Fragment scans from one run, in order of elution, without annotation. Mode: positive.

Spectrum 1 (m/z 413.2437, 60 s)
x <- c(144.066, 186.114, 198.111, 216.124, 217.125, 232.120, 234.134, 240.084, 270.095, 288.106, 306.118, 307.126, 308.139, 317.166, 324.127, 359.173, 377.189, 378.181, 379.185, 395.202, 396.202, 397.211)
intensity <- c(4, 3, 26, 100, 14, 10, 35, 5, 4, 12, 15, 4, 6, 10, 7, 4, 26, 12, 4, 28, 6, 4)

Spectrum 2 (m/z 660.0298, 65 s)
x <- c(106.952, 122.924, 124.922, 158.964, 190.912, 204.956, 207.051, 226.950, 236.908, 238.901, 242.926, 258.900, 260.908, 272.944, 304.897, 306.891, 320.864, 321.863, 437.039, 657.225, 657.285, 658.262)
intensity <- c(12, 100, 14, 15, 29, 20, 18, 20, 57, 17, 33, 49, 11, 32, 26, 21, 16, 11, 10, 15, 46, 11)

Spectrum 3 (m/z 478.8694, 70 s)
x <- c(106.949, 122.925, 124.923, 158.968, 174.938, 190.914, 191.074, 192.913, 206.887, 226.951, 242.927, 258.900, 272.952, 274.872)
intensity <- c(3, 100, 11, 3, 7, 19, 3, 4, 5, 3, 7, 14, 2, 7)

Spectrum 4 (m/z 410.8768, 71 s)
x <- c(122.924, 123.927, 124.923, 158.964, 174.937, 190.912, 198.114, 206.885, 207.051, 216.124, 217.122, 232.121, 234.133, 246.108, 258.898, 306.117, 377.190, 378.179, 395.201, 396.188)
intensity <- c(100, 2, 15, 4, 2, 18, 13, 5, 3, 48, 4, 7, 14, 3, 2, 5, 5, 3, 4, 3)

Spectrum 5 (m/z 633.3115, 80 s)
x <- c(164.106, 194.119, 212.128, 228.123, 230.139, 246.134, 256.118, 274.130, 290.125, 292.137, 374.178, 435.203, 453.210, 517.233, 535.253, 579.238, 597.249, 598.256, 613.249, 615.261, 616.262, 631.263)
intensity <- c(15, 21, 41, 22, 57, 67, 17, 46, 26, 25, 15, 20, 24, 17, 19, 49, 98, 33, 21, 100, 25, 21)

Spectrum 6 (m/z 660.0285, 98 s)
x <- c(142.085, 145.048, 189.085, 197.094, 225.087, 246.132, 274.128, 292.139, 300.121, 318.131, 319.137, 587.229, 605.237, 606.242, 607.236, 623.246, 624.251, 625.244, 626.247, 641.258, 642.256, 643.255)
intensity <- c(21, 21, 27, 22, 73, 23, 22, 22, 45, 23, 22, 29, 61, 21, 40, 65, 22, 83, 26, 100, 22, 54)

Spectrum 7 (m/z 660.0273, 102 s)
x <- c(111.044, 128.070, 145.048, 228.123, 260.119, 317.148, 319.149, 337.163, 397.162, 445.182, 463.186, 476.206, 481.208, 605.236, 607.227, 608.229, 623.245, 625.245, 626.270, 641.264, 643.260, 644.251)
intensity <- c(25, 22, 22, 18, 18, 20, 25, 19, 25, 24, 20, 18, 33, 29, 19, 21, 35, 69, 21, 68, 100, 33)

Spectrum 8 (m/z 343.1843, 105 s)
x <- c(102.061, 109.074, 110.071, 127.087, 128.070, 128.092, 155.081, 165.104, 166.101, 174.073, 189.086, 190.093, 199.073, 209.093, 211.106, 228.124, 245.049, 283.038, 283.129, 286.146, 306.121, 324.165)
intensity <- c(4, 4, 6, 100, 8, 14, 39, 6, 6, 4, 48, 11, 7, 5, 4, 6, 5, 5, 4, 15, 5, 4)

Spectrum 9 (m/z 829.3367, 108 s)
x <- c(97.029, 127.040, 145.049, 146.054, 163.061, 163.094, 164.063, 180.085, 205.087, 289.105, 290.088, 303.128, 325.114, 326.113, 327.125, 353.092, 366.126, 463.995, 622.027, 623.030, 689.235, 745.576)
intensity <- c(5, 11, 100, 6, 77, 3, 6, 3, 2, 3, 3, 4, 64, 10, 4, 5, 3, 2, 22, 5, 2, 2)

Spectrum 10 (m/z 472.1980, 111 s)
x <- c(98.094, 130.050, 174.075, 180.064, 208.058, 214.071, 226.072, 228.087, 246.098, 262.120, 274.094, 275.103, 288.101, 292.103, 305.113, 316.103, 319.147, 334.113, 390.142, 418.135, 436.146, 453.205)
intensity <- c(20, 29, 90, 26, 22, 28, 91, 25, 42, 21, 59, 20, 38, 96, 37, 23, 23, 37, 28, 52, 100, 31)

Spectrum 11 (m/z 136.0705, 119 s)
x <- c(109.053, 110.075, 113.059, 117.057, 119.035, 120.035)
intensity <- c(7, 3, 2, 2, 100, 14)

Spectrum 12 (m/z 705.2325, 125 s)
x <- c(97.029, 128.097, 145.049, 287.097, 323.154, 325.124, 353.096, 354.087, 365.119, 369.173, 370.662, 375.705, 378.020, 524.651, 525.217, 534.226, 602.113, 622.033, 635.513, 656.941, 676.036, 688.261)
intensity <- c(23, 23, 100, 22, 26, 28, 39, 21, 25, 22, 23, 23, 27, 21, 21, 21, 25, 47, 25, 28, 23, 24)

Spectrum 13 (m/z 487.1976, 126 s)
x <- c(97.028, 112.046, 115.041, 117.053, 127.038, 128.040, 129.050, 145.051, 146.052, 163.059, 182.033, 222.092, 229.114, 245.059, 245.151, 263.063, 272.065, 317.142, 324.058, 353.097, 371.186, 484.205)
intensity <- c(49, 24, 11, 12, 72, 8, 8, 100, 20, 33, 8, 9, 12, 11, 8, 11, 33, 8, 16, 22, 9, 9)

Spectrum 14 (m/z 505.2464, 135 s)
x <- c(112.051, 155.081, 166.051, 189.089, 197.006, 205.096, 206.097, 230.152, 233.093, 234.094, 235.107, 253.118, 254.123, 263.102, 271.140, 286.142, 316.125, 344.088, 421.172, 423.178, 433.169, 451.177)
intensity <- c(12, 20, 20, 52, 11, 98, 18, 13, 43, 13, 57, 95, 15, 27, 14, 27, 15, 21, 100, 11, 13, 29)

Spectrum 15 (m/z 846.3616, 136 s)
x <- c(97.029, 127.034, 145.049, 146.053, 162.075, 163.021, 163.061, 164.064, 164.112, 247.106, 264.101, 289.093, 306.133, 323.096, 325.114, 326.116, 353.087, 363.968, 434.114, 502.582, 616.269, 622.024)
intensity <- c(8, 12, 61, 5, 4, 3, 89, 5, 4, 4, 4, 22, 3, 3, 100, 8, 4, 3, 4, 3, 3, 5)

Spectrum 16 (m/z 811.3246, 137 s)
x <- c(97.029, 127.039, 145.049, 163.061, 181.072, 187.111, 215.099, 239.098, 247.082, 290.102, 322.149, 325.113, 326.115, 327.111, 399.656, 475.723, 535.213, 580.223, 585.128, 622.034, 807.348, 809.339)
intensity <- c(14, 25, 100, 79, 5, 8, 4, 5, 4, 3, 4, 64, 10, 4, 3, 4, 4, 3, 5, 9, 4, 4)

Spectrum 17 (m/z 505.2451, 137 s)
x <- c(127.044, 127.088, 156.066, 166.051, 174.075, 189.085, 202.085, 205.098, 206.101, 233.092, 234.102, 235.109, 253.120, 254.127, 263.103, 267.099, 286.138, 316.161, 421.173, 422.188, 451.185, 458.258)
intensity <- c(14, 32, 15, 15, 39, 41, 15, 100, 26, 42, 16, 61, 73, 29, 40, 14, 24, 14, 71, 17, 28, 15)

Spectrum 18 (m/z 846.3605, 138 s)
x <- c(115.063, 127.040, 145.049, 146.053, 160.067, 163.059, 271.089, 289.092, 307.114, 325.113, 326.114, 337.174, 353.094, 382.098, 420.081, 487.162, 505.214, 586.135, 618.591, 657.225, 677.428, 763.181)
intensity <- c(4, 12, 99, 9, 4, 100, 5, 22, 4, 100, 25, 5, 5, 4, 4, 6, 7, 4, 5, 5, 4, 6)

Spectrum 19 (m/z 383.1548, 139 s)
x <- c(106.052, 108.046, 110.065, 112.039, 127.039, 150.056, 154.051, 172.060, 180.063, 194.043, 203.049, 203.070, 214.069, 216.117, 218.063, 221.073, 237.087, 285.107, 297.140, 299.089, 300.088, 347.108)
intensity <- c(17, 17, 13, 17, 13, 13, 28, 14, 20, 34, 16, 14, 14, 15, 15, 19, 21, 24, 17, 100, 21, 27)

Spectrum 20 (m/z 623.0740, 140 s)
x <- c(269.936, 287.946, 289.941, 290.927, 291.938, 329.957, 331.954, 333.948, 351.959, 353.958, 373.964, 393.971, 413.977, 415.974, 455.988, 457.986, 475.994, 477.990, 478.985, 540.005, 541.007, 558.017)
intensity <- c(6, 4, 9, 5, 5, 5, 15, 5, 11, 6, 5, 24, 14, 15, 19, 7, 21, 41, 6, 100, 11, 32)

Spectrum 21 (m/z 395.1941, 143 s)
x <- c(134.047, 134.077, 150.093, 154.089, 169.099, 174.075, 180.101, 182.116, 183.122, 198.112, 203.053, 216.124, 217.129, 233.124, 265.117, 303.151, 311.125, 312.126, 313.138, 341.131, 359.144, 393.190)
intensity <- c(10, 11, 57, 12, 9, 9, 11, 16, 10, 17, 9, 100, 15, 13, 11, 9, 61, 14, 12, 20, 25, 24)

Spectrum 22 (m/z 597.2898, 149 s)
x <- c(248.126, 278.136, 308.150, 355.163, 371.156, 381.164, 387.155, 387.190, 399.154, 401.162, 417.164, 429.166, 447.177, 448.178, 459.177, 477.184, 479.192, 489.189, 495.197, 507.194, 513.209, 543.222)
intensity <- c(41, 20, 24, 23, 24, 19, 53, 19, 23, 20, 77, 30, 100, 29, 45, 81, 19, 25, 21, 58, 63, 36)

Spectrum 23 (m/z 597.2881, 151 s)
x <- c(218.119, 230.113, 248.130, 290.138, 387.159, 399.161, 401.165, 417.164, 429.165, 431.184, 447.176, 448.177, 459.181, 461.187, 477.186, 478.182, 489.188, 495.202, 507.196, 513.207, 514.227, 525.211)
intensity <- c(24, 14, 16, 21, 23, 15, 17, 47, 32, 16, 100, 15, 24, 16, 66, 24, 28, 17, 21, 54, 21, 15)

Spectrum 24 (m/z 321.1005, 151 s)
x <- c(113.081, 114.099, 115.041, 115.088, 123.051, 128.983, 146.030, 146.091, 159.026, 166.055, 173.012, 174.989, 184.072, 185.049, 185.093, 191.118, 206.006, 211.014, 227.038, 232.124, 241.024, 247.035)
intensity <- c(9, 8, 10, 11, 8, 10, 13, 8, 100, 15, 8, 13, 9, 21, 9, 10, 10, 8, 18, 8, 8, 11)

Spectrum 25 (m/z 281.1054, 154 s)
x <- c(97.047, 102.095, 110.073, 112.036, 127.035, 130.087, 142.085, 143.056, 144.065, 154.088, 155.087, 156.099, 161.067, 162.962, 190.088, 198.112, 216.123, 217.123, 234.132, 244.120, 245.120, 262.127)
intensity <- c(4, 6, 4, 6, 7, 9, 5, 5, 4, 8, 4, 5, 10, 5, 9, 23, 100, 13, 10, 31, 5, 45)

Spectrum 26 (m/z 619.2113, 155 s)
x <- c(125.991, 159.026, 269.936, 289.944, 290.929, 311.949, 321.080, 322.085, 331.954, 333.947, 351.959, 353.961, 393.972, 413.977, 415.974, 455.987, 457.979, 475.994, 477.989, 540.005, 541.010, 558.017)
intensity <- c(4, 17, 4, 7, 4, 4, 100, 11, 10, 4, 7, 4, 21, 14, 11, 17, 6, 24, 40, 91, 8, 33)

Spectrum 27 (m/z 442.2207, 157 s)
x <- c(127.042, 150.094, 181.109, 194.119, 196.097, 198.116, 216.123, 217.126, 234.133, 234.996, 235.114, 244.118, 246.128, 257.977, 262.130, 263.131, 275.990, 344.087, 378.172, 381.168, 406.164, 424.174)
intensity <- c(19, 9, 9, 9, 8, 11, 60, 15, 13, 11, 8, 35, 9, 9, 100, 14, 9, 9, 9, 9, 19, 20)

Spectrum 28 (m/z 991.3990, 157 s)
x <- c(97.026, 112.046, 127.035, 145.049, 163.059, 181.067, 193.065, 271.083, 289.095, 309.112, 325.113, 326.116, 327.113, 487.175, 569.181, 649.203, 650.214, 665.223, 689.204, 691.198, 878.247, 972.363)
intensity <- c(4, 5, 9, 46, 93, 5, 3, 6, 14, 3, 100, 16, 4, 7, 3, 3, 3, 3, 8, 3, 3, 3)

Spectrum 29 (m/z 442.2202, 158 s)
x <- c(129.101, 130.084, 145.049, 179.125, 196.098, 198.115, 208.093, 215.975, 216.125, 217.136, 234.103, 234.134, 244.118, 260.132, 262.131, 263.136, 276.003, 372.170, 378.175, 424.183, 425.194, 427.188)
intensity <- c(8, 20, 19, 7, 16, 7, 10, 8, 45, 15, 10, 16, 29, 10, 100, 13, 6, 7, 8, 33, 8, 7)

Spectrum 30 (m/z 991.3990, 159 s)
x <- c(145.049, 146.052, 163.059, 164.065, 193.084, 289.098, 307.106, 325.113, 325.206, 326.112, 327.122, 470.193, 487.165, 502.183, 505.169, 547.732, 689.215, 753.829, 760.306)
intensity <- c(38, 6, 45, 6, 2, 8, 3, 100, 2, 7, 2, 2, 7, 2, 4, 3, 3, 2, 2)

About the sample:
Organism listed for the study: Colostethus panamansis
Instrument: maXis
Sample: medium: R2A broth; extract: ethyl acetate; setting: ventral skin
Data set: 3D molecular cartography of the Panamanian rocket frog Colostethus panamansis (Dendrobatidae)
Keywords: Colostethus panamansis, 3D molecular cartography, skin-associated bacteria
